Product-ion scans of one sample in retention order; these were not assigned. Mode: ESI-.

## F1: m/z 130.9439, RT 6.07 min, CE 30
Large (above 10% of base peak) at m/z 100.9334.

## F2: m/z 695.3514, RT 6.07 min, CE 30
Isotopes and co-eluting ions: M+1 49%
Large (above 10% of base peak) at m/z 251.2038	397.1360	415.1459.

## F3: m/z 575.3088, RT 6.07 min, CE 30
Large (above 10% of base peak) at m/z 293.2124.

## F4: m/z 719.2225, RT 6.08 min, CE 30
Large (above 10% of base peak) at m/z 235.0824	275.2022	397.1358	415.1460	614.2039.
Small (below 10%) at m/z 143.0360	161.0449.

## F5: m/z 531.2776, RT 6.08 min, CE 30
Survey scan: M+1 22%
Large (above 10% of base peak) at m/z 249.1870	463.2627.

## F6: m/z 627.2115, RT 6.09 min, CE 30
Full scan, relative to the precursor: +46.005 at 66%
Large (above 10% of base peak) at m/z 551.1971	595.1815	627.2123.

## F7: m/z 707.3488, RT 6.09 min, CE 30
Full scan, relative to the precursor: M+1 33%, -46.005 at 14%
Large (above 10% of base peak) at m/z 263.2006	397.1354	415.1479.
Small (below 10%) at m/z 235.0809.

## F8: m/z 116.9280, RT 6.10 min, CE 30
Large (above 10% of base peak) at m/z 100.9268.

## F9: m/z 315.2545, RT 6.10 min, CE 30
Large (above 10% of base peak) at m/z 297.2386.

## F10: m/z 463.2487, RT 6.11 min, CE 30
Large (above 10% of base peak) at m/z 134.0375	135.0448	161.0237	175.0390	179.0356	193.0490	287.2252	295.2281	431.2441.

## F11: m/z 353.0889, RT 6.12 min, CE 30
Large (above 10% of base peak) at m/z 191.0539.

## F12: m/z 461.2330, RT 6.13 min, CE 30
Large (above 10% of base peak) at m/z 135.0443	161.0223	179.0333	293.2132	429.2310.

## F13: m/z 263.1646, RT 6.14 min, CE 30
Large (above 10% of base peak) at m/z 205.1604.

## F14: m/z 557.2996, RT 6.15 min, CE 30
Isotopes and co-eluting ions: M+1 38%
Large (above 10% of base peak) at m/z 275.2013.

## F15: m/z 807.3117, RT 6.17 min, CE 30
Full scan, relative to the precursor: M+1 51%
Large (above 10% of base peak) at m/z 100.9335	130.9437.

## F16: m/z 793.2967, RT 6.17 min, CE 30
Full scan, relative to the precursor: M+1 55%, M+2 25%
Large (above 10% of base peak) at m/z 116.9281.

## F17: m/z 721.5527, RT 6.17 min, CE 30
Large (above 10% of base peak) at m/z 235.0825	277.2174	397.1357	415.1464.
Small (below 10%) at m/z 101.0240	113.0238	119.0342	125.0238	143.0346	161.0450	179.0559	185.0456	221.0667	253.0933	263.0772	277.3102	277.3250	287.0776	305.0880	323.0973	397.2718	675.3625.

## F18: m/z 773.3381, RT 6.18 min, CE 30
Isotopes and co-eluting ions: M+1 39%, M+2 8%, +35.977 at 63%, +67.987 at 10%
Large (above 10% of base peak) at m/z 726.4204.

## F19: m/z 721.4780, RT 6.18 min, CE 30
Large (above 10% of base peak) at m/z 235.0820	277.2174	397.1356	415.1463.
Small (below 10%) at m/z 101.0240	113.0240	119.0348	125.0240	143.0347	161.0454	179.0557	221.0667	253.0932	263.0772	277.0925	277.3266	287.0771	305.0879	323.0986	397.2550	397.2759	675.3604.

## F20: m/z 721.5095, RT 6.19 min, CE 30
Large (above 10% of base peak) at m/z 235.0822	277.2173	397.1356	415.1462.
Small (below 10%) at m/z 101.0239	113.0238	119.0344	125.0240	143.0345	161.0450	179.0559	217.0715	221.0665	253.0930	263.0773	277.0934	277.3283	287.0771	305.0878	323.0984	379.1253	675.3604.

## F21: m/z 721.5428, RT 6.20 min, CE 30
Large (above 10% of base peak) at m/z 235.0824	277.2173	397.1358	415.1461.
Small (below 10%) at m/z 101.0239	113.0237	119.0345	125.0239	143.0343	161.0452	179.0560	221.0664	253.0933	263.0773	277.0922	287.0770	305.0877	323.0981	379.1259	397.2787	415.2699	675.3629.

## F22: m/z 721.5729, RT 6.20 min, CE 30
Large (above 10% of base peak) at m/z 235.0823	277.2174	397.1355	415.1460.
Small (below 10%) at m/z 101.0239	113.0241	119.0343	125.0240	143.0348	161.0451	179.0556	221.0664	253.0932	263.0775	277.0934	277.3336	287.0775	305.0876	323.0982	397.2775	415.2693	675.3604.

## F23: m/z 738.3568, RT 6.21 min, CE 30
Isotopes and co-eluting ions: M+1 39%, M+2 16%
Large (above 10% of base peak) at m/z 495.7784.

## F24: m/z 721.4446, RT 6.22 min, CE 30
Large (above 10% of base peak) at m/z 235.0824	277.2173	397.1357	415.1461.
Small (below 10%) at m/z 101.0239	113.0240	119.0345	125.0241	143.0345	161.0451	179.0559	221.0664	253.0928	263.0775	277.0928	277.3342	287.0775	305.0876	323.0988	379.1255	397.2724	675.3600.

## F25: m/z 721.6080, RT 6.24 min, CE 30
Large (above 10% of base peak) at m/z 235.0821	277.2173	397.1355	415.1462.
Small (below 10%) at m/z 101.0240	113.0239	119.0345	125.0238	131.0342	143.0344	161.0451	179.0557	221.0666	253.0925	263.0773	277.0929	287.0777	305.0877	323.0986	379.1247	397.2785	675.3612.

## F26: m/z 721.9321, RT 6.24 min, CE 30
Large (above 10% of base peak) at m/z 235.0823	277.2174	278.2208	397.1357	398.1390	415.1465	416.1496.
Small (below 10%) at m/z 101.0240	113.0239	119.0346	125.0236	143.0341	161.0455	179.0561	236.0859	253.0926	263.0768	287.0778	288.0804	305.0878	397.2611	676.3624.

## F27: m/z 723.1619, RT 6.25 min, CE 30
Large (above 10% of base peak) at m/z 235.0829	277.2173	278.2206	279.2242	397.1357	398.1394	399.1409	415.1465	416.1501	417.1518.
Small (below 10%) at m/z 101.0244	119.0341	125.0240	143.0346	161.0448	179.0562	180.0592	236.0857	237.0881	305.0881	307.0925	677.3673.

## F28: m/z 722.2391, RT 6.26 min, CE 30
Large (above 10% of base peak) at m/z 235.0824	277.2175	278.2206	397.1355	398.1390	415.1460	416.1497.
Small (below 10%) at m/z 101.0238	113.0241	119.0345	125.0238	143.0344	161.0454	179.0560	236.0854	253.0931	287.0775	305.0879	306.0915	397.2570	398.2639	676.3657.

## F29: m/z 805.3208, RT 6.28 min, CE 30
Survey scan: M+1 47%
Large (above 10% of base peak) at m/z 128.9492	415.1475.
Small (below 10%) at m/z 129.2407.

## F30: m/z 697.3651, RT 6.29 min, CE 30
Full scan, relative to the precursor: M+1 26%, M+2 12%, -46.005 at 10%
Large (above 10% of base peak) at m/z 235.0821	253.2180	397.1353	415.1463.
Small (below 10%) at m/z 101.0246	119.0349	125.0245	143.0333	161.0465	179.0542	287.0779	305.0903.

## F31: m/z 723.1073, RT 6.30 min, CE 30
Large (above 10% of base peak) at m/z 179.0559	235.0823	277.2175	278.2210	279.2241	397.1355	398.1393	399.1408	415.1464	416.1490	417.1517.
Small (below 10%) at m/z 101.0241	113.0247	119.0348	125.0238	143.0346	161.0453	236.0853	237.0887	253.0923	305.0876	677.3687.

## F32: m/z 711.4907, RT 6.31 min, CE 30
Large (above 10% of base peak) at m/z 277.2167	397.1351	415.1471.
Small (below 10%) at m/z 101.0246	113.0249	179.0540	235.0855	263.0760	287.0767	393.9354	675.3611.

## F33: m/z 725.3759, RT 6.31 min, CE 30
Large (above 10% of base peak) at m/z 399.1412	400.1450	401.1413	417.1452.

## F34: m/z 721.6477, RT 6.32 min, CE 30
Large (above 10% of base peak) at m/z 235.0822	277.2174	397.1356	415.1462.
Small (below 10%) at m/z 101.0238	113.0242	119.0348	125.0238	143.0344	161.0452	179.0558	221.0664	253.0932	263.0775	277.0926	277.3233	287.0774	305.0877	323.0981	397.2572	397.2746	675.3628.

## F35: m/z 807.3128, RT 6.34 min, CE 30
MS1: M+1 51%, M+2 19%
Large (above 10% of base peak) at m/z 100.9330	130.9436.
Small (below 10%) at m/z 131.0149	131.0286.

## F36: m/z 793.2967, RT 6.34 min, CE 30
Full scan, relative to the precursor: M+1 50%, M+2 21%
Large (above 10% of base peak) at m/z 116.9282.
Small (below 10%) at m/z 116.9841	116.9981.

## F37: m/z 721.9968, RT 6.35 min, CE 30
Large (above 10% of base peak) at m/z 235.0826	277.2173	278.2206	397.1357	398.1388	415.1460	416.1494.
Small (below 10%) at m/z 101.0239	113.0239	119.0344	125.0240	143.0343	161.0450	179.0560	236.0857	253.0928	287.0766	288.0809	305.0881	306.0909	323.0981	676.3643.

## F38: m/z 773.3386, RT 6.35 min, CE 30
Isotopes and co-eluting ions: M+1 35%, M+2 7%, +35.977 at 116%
Large (above 10% of base peak) at m/z 163.9174.

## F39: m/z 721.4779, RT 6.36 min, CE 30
Large (above 10% of base peak) at m/z 235.0822	277.2173	397.1357	415.1462.
Small (below 10%) at m/z 101.0240	113.0240	119.0343	125.0240	143.0349	161.0451	179.0558	221.0668	253.0931	263.0774	277.0931	277.3340	287.0776	305.0876	323.0983	379.1252	397.2788	675.3599.

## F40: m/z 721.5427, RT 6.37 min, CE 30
Large (above 10% of base peak) at m/z 235.0822	277.2173	397.1355	415.1462.
Small (below 10%) at m/z 101.0240	113.0238	119.0344	125.0239	131.0345	143.0345	161.0453	179.0560	217.0717	221.0668	253.0932	263.0771	277.3174	287.0775	305.0876	323.0984	397.2773	675.3617.

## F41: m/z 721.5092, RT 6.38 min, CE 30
Large (above 10% of base peak) at m/z 235.0823	277.2173	397.1357	415.1462.
Small (below 10%) at m/z 101.0241	113.0239	119.0345	125.0238	143.0344	161.0452	179.0558	217.0717	221.0665	253.0928	263.0775	277.0931	287.0771	305.0881	323.0990	379.1248	397.2786	675.3594.

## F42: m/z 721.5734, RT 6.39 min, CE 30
Large (above 10% of base peak) at m/z 235.0822	277.2174	397.1355	415.1464.
Small (below 10%) at m/z 101.0239	113.0241	119.0346	125.0239	143.0344	161.0449	179.0559	221.0671	253.0928	263.0769	277.0924	277.3191	287.0771	305.0876	323.0985	397.2557	397.2751	675.3599.

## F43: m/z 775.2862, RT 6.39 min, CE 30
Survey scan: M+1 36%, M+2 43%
Large (above 10% of base peak) at m/z 130.9421	180.9578	191.7784	387.1631	451.0546	461.0435	579.2292	739.2628	775.2859.
Small (below 10%) at m/z 496.9550.

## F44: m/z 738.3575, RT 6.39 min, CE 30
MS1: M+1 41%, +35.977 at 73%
Large (above 10% of base peak) at m/z 130.9453	527.2784.

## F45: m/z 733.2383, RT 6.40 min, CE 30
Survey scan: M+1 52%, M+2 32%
Large (above 10% of base peak) at m/z 614.2046	687.2296	689.2576	733.2371.

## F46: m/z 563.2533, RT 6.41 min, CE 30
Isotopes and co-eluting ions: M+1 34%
Large (above 10% of base peak) at m/z 225.0065	563.2542.
Small (below 10%) at m/z 243.0176	479.1734.

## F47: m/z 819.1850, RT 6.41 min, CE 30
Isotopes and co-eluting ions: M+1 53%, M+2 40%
Large (above 10% of base peak) at m/z 100.9333	130.9439.
Small (below 10%) at m/z 754.7961.

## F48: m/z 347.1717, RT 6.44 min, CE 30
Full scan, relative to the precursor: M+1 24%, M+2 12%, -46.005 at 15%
Large (above 10% of base peak) at m/z 217.0735	285.1333	301.1651.

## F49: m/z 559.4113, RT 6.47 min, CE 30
Large (above 10% of base peak) at m/z 253.0932	277.2175.
Small (below 10%) at m/z 161.0452	277.3373.

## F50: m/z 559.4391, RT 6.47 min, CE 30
Large (above 10% of base peak) at m/z 253.0929	277.2176.
Small (below 10%) at m/z 161.0451	277.3353.

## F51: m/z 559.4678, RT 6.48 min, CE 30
Large (above 10% of base peak) at m/z 253.0930	277.2175.
Small (below 10%) at m/z 161.0448	277.3297.

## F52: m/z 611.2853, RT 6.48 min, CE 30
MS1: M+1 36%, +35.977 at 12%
Large (above 10% of base peak) at m/z 251.5562.

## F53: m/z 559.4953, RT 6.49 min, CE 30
Large (above 10% of base peak) at m/z 253.0929	277.2175.
Small (below 10%) at m/z 161.0452	277.3402.

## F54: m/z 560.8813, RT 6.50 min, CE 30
Large (above 10% of base peak) at m/z 253.0940	277.2173	278.2211	279.2239.
Small (below 10%) at m/z 101.0228	161.0458	179.0542	180.0560	233.2304	254.0969	255.0983	277.1535	277.3086	277.3307	277.9154	278.3148	278.3319	278.3461	279.3137	279.3360.

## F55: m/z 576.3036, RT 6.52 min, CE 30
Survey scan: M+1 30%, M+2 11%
Large (above 10% of base peak) at m/z 379.2906.

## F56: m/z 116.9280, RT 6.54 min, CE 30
Large (above 10% of base peak) at m/z 100.9247.

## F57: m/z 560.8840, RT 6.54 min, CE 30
Large (above 10% of base peak) at m/z 253.0930	255.0968	277.2173	278.2203	279.2242.
Small (below 10%) at m/z 113.0242	161.0438	254.0963	278.3077	278.3235	279.0782	279.3076.

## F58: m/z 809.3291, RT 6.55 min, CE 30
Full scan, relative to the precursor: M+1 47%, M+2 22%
Large (above 10% of base peak) at m/z 100.9333	130.9441.
Small (below 10%) at m/z 295.2276.

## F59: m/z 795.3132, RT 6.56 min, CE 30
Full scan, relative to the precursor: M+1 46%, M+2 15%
Large (above 10% of base peak) at m/z 116.9280.
Small (below 10%) at m/z 117.0733.

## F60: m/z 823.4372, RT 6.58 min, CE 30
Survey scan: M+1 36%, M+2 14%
Large (above 10% of base peak) at m/z 379.2860	397.1358	415.1481.
Small (below 10%) at m/z 235.0826	777.4318.

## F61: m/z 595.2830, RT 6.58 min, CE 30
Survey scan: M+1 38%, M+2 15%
Large (above 10% of base peak) at m/z 249.0605	277.2172	527.2552	527.2870.

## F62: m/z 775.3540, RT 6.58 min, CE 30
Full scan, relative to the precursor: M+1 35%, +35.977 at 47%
Large (above 10% of base peak) at m/z 100.9338	118.6423.

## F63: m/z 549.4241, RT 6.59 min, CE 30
Large (above 10% of base peak) at m/z 277.2177.

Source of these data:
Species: Ipomoea batatas
Instrument: Shimadzu LCMS-9030
Strain: Jane
Material: leaves
Extract: 80% methanol
Method: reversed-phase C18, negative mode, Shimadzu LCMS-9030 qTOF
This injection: chromatography: Reversed phase; Shim pack Velox C18 (100 x 2.1 mm, 2.7 um); number: 3
Project: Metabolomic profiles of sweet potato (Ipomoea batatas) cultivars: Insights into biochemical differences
